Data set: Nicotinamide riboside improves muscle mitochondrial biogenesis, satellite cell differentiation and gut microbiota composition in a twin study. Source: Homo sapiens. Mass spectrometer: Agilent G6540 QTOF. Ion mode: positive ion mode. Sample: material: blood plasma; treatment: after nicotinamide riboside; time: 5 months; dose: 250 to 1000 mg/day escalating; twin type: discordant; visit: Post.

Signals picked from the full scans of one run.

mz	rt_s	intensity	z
134.117	110	2.3e4	1
226.082	111	2.4e3	-
310.311	111	3.9e3	-
312.131	112	3.6e3	1
478.293	113	6.6e3	1
271.093	114	8.8e3	1
243.135	114	5.4e3	1
199.083	114	5.5e3	1
540.365	114	4.3e3	1
240.103	115	6.1e3	1
310.166	118	3.3e3	-
192.106	118	2.4e3	-
548.275	118	7.0e3	1
526.293	119	2.4e4	1
512.416	120	2.4e3	-
502.293	121	2.0e4	1
524.275	121	5.1e3	1
352.166	121	3.5e3	1
243.134	122	2.7e3	1
512.335	122	1.9e4	1
504.307	123	5.5e3	1
482.324	124	9.1e3	1
480.309	125	1.3e4	1
265.119	126	2.2e4	1
287.101	126	9.2e3	1
309.156	126	4.6e3	-
478.293	129	3.7e4	1
500.275	129	1.1e4	1
298.115	129	3.1e3	-
955.578	129	2.8e3	1
454.293	133	1.3e4	1
476.276	133	4.9e3	1
130.061	134	3.9e3	-
160.133	135	2.0e5	1
200.139	135	2.7e3	1
218.139	136	7.7e4	1
146.980	143	5.1e3	-
137.071	144	3.3e4	1
276.182	155	4.9e3	1
526.431	156	3.3e3	-
144.982	162	9.2e3	-
198.128	165	2.7e3	-
228.196	166	2.8e3	-
121.051	169	9.0e3	-
627.535	170	2.6e3	1
452.394	174	2.5e3	-
284.295	178	3.0e3	-
118.086	181	5.6e3	-
103.955	188	3.0e3	-
86.908	188	2.7e3	-
84.911	188	5.7e3	-
145.050	193	4.0e3	-
85.028	193	3.9e3	-
144.102	193	3.1e3	-
204.124	194	1.3e6	1
242.079	197	4.9e3	-
542.731	198	6.6e3	1
878.575	198	3.4e3	-
794.613	198	3.1e3	-
626.692	198	3.0e3	-
962.535	198	2.9e3	-
880.572	198	2.6e3	1
796.612	199	2.6e3	1
1048.496	199	2.9e3	1
1132.456	199	2.5e3	1
415.283	199	2.4e3	-
79.990	200	4.1e4	1
290.848	200	1.9e4	1
458.769	200	5.1e3	-
544.729	200	3.1e3	-
710.653	200	2.9e3	1
374.809	200	2.8e3	-
964.534	200	2.6e3	-
122.925	201	4.8e4	1
206.886	201	1.7e4	1
158.118	205	3.1e3	1
118.086	205	3.2e3	-
112.896	206	2.1e4	-
114.893	206	1.0e4	-
260.761	206	2.9e3	-
186.828	206	2.5e3	-
336.691	206	3.4e3	-
338.342	213	3.8e4	1
173.092	213	5.0e3	1
922.010	213	4.6e3	1
79.990	213	3.5e3	-
262.758	213	2.8e3	-
146.081	213	2.7e3	-
146.117	216	3.4e4	1
382.379	217	6.6e3	1
526.431	219	2.8e3	-
482.405	224	3.8e3	-
286.129	227	4.9e3	1
132.102	227	2.8e3	-
408.368	227	2.4e3	-
570.458	227	2.5e3	-
262.166	228	2.9e3	1
202.156	232	4.8e3	-
144.102	232	1.6e6	1
287.197	232	8.7e3	1
182.058	232	6.3e3	1
175.108	233	3.7e3	1
284.295	235	2.4e3	-
394.353	237	3.8e3	-
310.311	238	3.0e3	-
198.128	238	2.8e3	-
130.159	239	2.9e3	-
178.086	240	5.0e3	-
438.379	241	4.0e3	1
162.124	244	1.0e4	1
257.148	244	2.8e3	-
118.086	244	2.1e6	1
235.165	244	5.2e4	1
59.073	244	1.1e4	1
156.042	244	1.1e4	1
58.065	244	7.9e3	-
176.140	244	6.9e3	1
273.121	244	2.7e3	1
140.068	245	4.3e3	1
131.089	246	3.0e3	-
125.107	247	2.5e3	-
130.086	253	4.2e4	1
84.081	253	2.9e3	-
166.087	255	3.8e5	1
120.081	255	5.7e4	1
175.108	256	2.4e3	-
186.113	259	8.5e3	1
132.102	260	4.4e5	1
86.096	260	7.5e4	1
205.098	261	3.4e5	1
188.071	261	9.8e4	1
206.101	261	4.1e4	1
243.054	261	1.2e4	1
118.065	261	3.5e3	-
143.073	261	3.3e3	-
202.118	261	3.0e3	-
159.092	262	8.1e3	1
146.060	262	6.4e3	1
144.081	262	4.4e3	-
132.081	262	3.6e3	1
409.187	262	3.2e3	1
249.062	262	2.4e3	-
209.093	263	2.1e4	1
176.129	263	3.2e3	1
192.066	263	2.9e3	-
146.980	265	2.7e3	-
144.982	265	6.4e3	-
338.342	266	3.5e3	1
130.086	266	5.3e3	1
144.102	267	3.4e4	1
229.155	268	1.7e4	1
148.097	270	1.1e4	-
121.051	270	7.4e3	-
138.055	273	4.8e5	1
132.102	273	2.7e5	1
86.096	273	5.0e4	1
248.150	273	7.7e3	-
194.118	276	3.3e3	-
195.123	278	2.5e3	-
122.081	280	2.8e3	-
634.873	283	7.5e3	1
770.848	283	6.2e3	-
226.951	283	9.2e4	1
362.925	283	1.9e4	1
294.939	283	1.4e4	1
702.861	283	6.7e3	1
90.977	284	7.6e4	1
158.964	284	3.7e4	1
64.016	284	3.1e4	1
430.912	284	1.6e4	1
498.899	284	1.1e4	1
566.886	284	8.1e3	1
838.835	284	6.2e3	1
282.120	284	3.1e3	1
105.042	287	4.2e3	-
1110.783	287	3.9e3	1
1518.704	287	2.5e3	1
974.809	288	4.6e3	1
1178.770	288	3.6e3	-
1246.757	288	3.3e3	-
906.822	288	5.1e3	-
1042.796	288	4.2e3	1
1314.743	288	2.8e3	1
1382.729	288	2.8e3	-
1450.719	288	2.6e3	1
161.129	291	5.5e3	-
150.059	294	1.3e4	1
160.097	294	9.2e3	1
182.080	294	3.1e3	-
144.982	298	4.8e3	-
203.139	298	3.6e3	-
160.097	300	5.0e3	-
213.000	303	7.0e3	-
403.009	303	5.3e3	1
178.086	303	2.6e3	-
482.404	303	2.5e3	-
118.086	307	1.6e5	1
72.081	307	4.0e4	1
148.097	308	2.6e3	-
162.113	309	3.1e6	1
184.094	309	1.6e4	1
160.034	309	1.5e4	1
323.217	309	3.8e3	-
296.009	309	3.0e3	-
297.079	309	2.5e3	-
116.071	309	5.2e5	1
70.065	309	5.1e4	1
138.052	309	9.0e3	1
158.964	309	3.1e3	-
438.379	313	3.2e3	-
130.086	314	2.8e3	-
229.155	315	9.8e3	1
182.082	320	9.1e4	1
204.062	320	2.8e4	1
165.055	320	8.8e3	1
136.076	320	6.7e3	1
220.037	320	5.7e3	-
226.046	320	4.2e3	-
430.161	320	3.6e3	1
276.144	323	2.5e3	-
144.102	325	2.8e3	-
383.116	326	9.4e4	-
360.323	326	8.5e3	1
198.097	326	7.0e3	-
385.121	327	3.2e3	-
173.092	330	3.9e3	-
384.120	331	1.3e4	-
203.053	332	2.9e5	1
219.027	332	2.0e4	1
195.122	333	3.6e3	-
141.066	333	2.4e3	-
126.022	336	1.2e4	1
523.047	336	7.5e3	1
398.033	336	5.3e3	-
278.125	336	4.4e3	1
795.059	336	3.3e3	1
420.014	336	3.2e3	-
251.037	336	3.0e3	-
545.030	336	2.6e3	-
104.071	337	7.4e3	-
194.118	337	5.4e3	-
169.986	337	4.2e3	-
224.128	340	1.0e4	1
64.016	340	6.9e3	-
199.129	340	2.5e3	-
226.952	341	4.5e3	-
217.155	341	3.6e3	-
122.081	343	1.3e5	-
104.071	343	9.1e3	1
151.096	344	2.6e3	-
123.085	345	5.8e3	-
203.139	346	2.4e3	-
132.077	347	4.8e5	1
263.147	347	3.5e4	1
154.059	347	8.9e3	-
122.081	351	8.8e4	-
90.055	351	6.3e4	1
104.071	351	5.0e3	-
217.130	352	8.4e3	-
189.123	352	5.7e3	-
129.066	354	1.1e5	1
83.060	354	3.9e3	-
118.061	355	2.1e4	1
120.065	359	9.2e4	-
74.060	359	1.4e4	1
102.055	360	8.6e3	-
175.108	362	3.5e3	-
244.130	364	2.6e3	-
134.081	365	6.6e3	-
76.039	367	1.2e4	-
269.125	370	3.8e3	1
300.108	373	2.7e3	1
166.053	376	3.4e3	-
147.077	379	7.0e5	1
130.050	379	1.7e5	1
169.059	379	2.5e4	1
84.044	379	8.6e3	1
185.032	379	5.3e3	-
101.071	379	4.7e3	-
191.114	379	3.0e3	-
342.063	379	2.7e3	1
365.105	379	2.6e3	-
410.050	379	2.6e3	-
315.128	379	2.4e3	-
191.040	379	3.4e3	-
106.050	382	5.8e3	-
122.081	382	1.8e4	-
188.176	382	3.9e3	-
258.111	385	4.5e4	1
133.061	386	4.2e4	1
87.055	386	3.7e3	-
478.063	386	2.9e3	-
824.072	386	2.7e3	1
315.080	386	1.6e4	1
1060.011	386	2.4e3	1
347.017	387	3.3e4	-
1038.029	387	6.6e3	1
160.061	387	3.0e3	-
293.099	387	1.2e5	1
346.010	387	1.4e4	-
693.026	387	1.1e4	1
692.020	387	9.2e3	-
147.113	387	5.7e3	1
1037.026	387	3.6e3	-
691.019	388	3.2e3	-
345.022	388	2.5e3	-
348.020	389	4.3e3	1
124.087	389	5.1e3	-
170.093	390	6.7e4	1
715.008	390	3.1e3	-
368.999	391	4.1e3	-
714.002	391	2.5e3	-
176.104	393	1.3e5	1
159.077	393	2.9e4	1
148.061	393	1.0e4	1
521.106	393	2.6e3	-
522.113	393	4.5e3	1
198.085	393	3.5e3	-
219.098	394	3.6e3	-
203.151	395	1.8e4	1
196.061	395	3.5e3	-
217.082	404	1.9e4	1
175.144	412	5.9e3	1
189.160	417	7.8e3	1
178.059	419	4.2e3	1
156.077	419	2.3e5	1
110.071	419	1.2e4	1
161.128	420	1.5e4	1
189.135	422	7.0e3	-
170.093	424	2.1e4	1
175.119	429	1.5e5	1
147.113	438	1.1e5	1
130.086	438	1.5e4	-
133.097	441	3.6e4	1
116.071	441	1.1e4	1
115.087	441	3.8e3	-
151.035	456	7.1e3	1
349.018	461	7.4e3	1
293.098	477	1.7e4	1
255.944	488	5.3e3	-
167.013	489	8.1e3	1
214.918	489	4.8e3	1
125.986	489	7.8e3	1
420.007	504	3.0e3	-
192.139	554	3.6e3	-
436.342	634	3.1e3	-
391.284	637	7.1e3	1
383.399	639	2.4e3	-
195.123	639	5.1e3	-
663.454	642	7.3e3	1
537.535	642	2.4e3	1
565.567	643	2.4e3	1
604.384	667	4.3e3	-
604.384	746	5.4e3	1
